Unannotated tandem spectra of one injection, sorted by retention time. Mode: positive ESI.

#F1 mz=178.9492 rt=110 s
strong (>30%): 101.0020
medium (5-30%): 162.9775 102.0033 136.9986 89.0750 176.9674 116.0088 138.9696 133.9821 152.9562 124.9716 129.9988 150.9419 154.9939 159.0041 100.0746 110.0629 134.1066

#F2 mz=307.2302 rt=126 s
strong (>30%): 137.0590 247.8997 230.9594 228.0963 240.9244 189.8070 183.2020 160.9246 154.9887 258.9618 293.0990 225.9490 259.1988 251.2054 240.8904 282.9218 232.1422 267.9003 279.9300 264.0020 139.1431 175.1589

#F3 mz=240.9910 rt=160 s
strong (>30%): 162.9720 180.9817
medium (5-30%): 149.9654 144.0387 164.9723 221.9373 150.0483 152.0444 167.0470 138.0397 151.1450 163.0554 163.9615 203.1053 180.0798 212.1063 107.0847 149.8533 218.1287
weak (<5%): 176.0085 187.9991 188.0947

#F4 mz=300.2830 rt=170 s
strong (>30%): 140.1446 220.1019 257.2450 219.0767 225.0502 258.2339 275.9782 208.0850 229.0511 171.1003 210.8100 256.9679 260.0840 80.9834 204.0478 123.0480 214.0650 167.9232 235.1640 283.0669 287.0086 292.2625

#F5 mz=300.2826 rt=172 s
strong (>30%): 140.1410 263.7430 171.1236 225.0442 259.0759 240.9884 257.9782 219.0968 162.9769 162.0533 221.1171 139.0262 285.0496 220.9372 223.0989 245.0835 253.2863 257.0284 262.1466 285.1367
medium (5-30%): 163.0658 264.7667

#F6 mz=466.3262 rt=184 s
strong (>30%): 412.2839 430.2953 413.2878 431.2975
medium (5-30%): 337.2510 448.3081 213.1616 449.3069
weak (<5%): 227.1399 432.2974 414.2914 338.2562 254.2025 320.2477 227.1796 209.1328 147.1219 305.1861 159.1181

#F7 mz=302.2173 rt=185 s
strong (>30%): 242.1889 186.1259
medium (5-30%): 243.1915 273.1157 225.1453 272.0280 275.0598 271.0604 231.1278 225.0438 252.1152 54.8979 203.1981 201.1011 144.0602 180.9811 134.0928 225.2260 130.0669 229.1229 233.0989 240.1284

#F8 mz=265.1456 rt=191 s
strong (>30%): 263.1237 203.1018 129.0870 263.1590
medium (5-30%): 133.0990 138.9862 181.0375 202.0367 225.0828 122.0673 247.1277 248.1778 251.9321 162.9732 174.0101 189.1828 201.0879 249.1471 121.0688 191.0784 233.1447 63.9677

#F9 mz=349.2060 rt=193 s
strong (>30%): 347.1821 207.0971 331.1873 262.1512 189.0903 208.1028 270.1362 317.1687
medium (5-30%): 303.1605 273.1436 265.1843 165.0158 315.1568 263.1625 60.9042 108.0571 179.0361 221.1375 271.1287 216.1431 249.1941 223.1578

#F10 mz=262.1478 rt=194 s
strong (>30%): 197.1125 162.9711 253.0928 217.0864 179.9731 155.1005 255.1043 83.9875 105.0696 202.0366 205.0438 256.0398 184.0270 162.0885 165.9735 190.9142 189.1252 109.0650 183.0647 245.1511 94.0745 119.0774

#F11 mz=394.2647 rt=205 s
strong (>30%): 207.0979 331.1512 245.9652 257.0728 264.1319 286.9609 376.2450 228.0577 263.1010 295.1375 373.8914 165.0491 145.0990 201.0504 304.0846 352.1262 261.1739 146.9848 314.2087 144.0985 189.0076 239.0286

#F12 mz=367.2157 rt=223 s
strong (>30%): 207.0976 333.1998 221.1132 247.1281 331.1913 267.1208 205.0832
medium (5-30%): 319.1515 206.1282 165.0495 277.1011 279.1183 289.1769 168.1033 165.0881 249.1406 280.1235 332.1928 335.2054 364.8498 334.2097 348.8727

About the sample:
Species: Cyanobacteria
Mass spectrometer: maXis
Preparation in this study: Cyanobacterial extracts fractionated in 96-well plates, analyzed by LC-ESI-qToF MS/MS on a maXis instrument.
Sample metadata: method: LC-ESI-qToF MS/MS, maXis
Project: Cyanobacteria
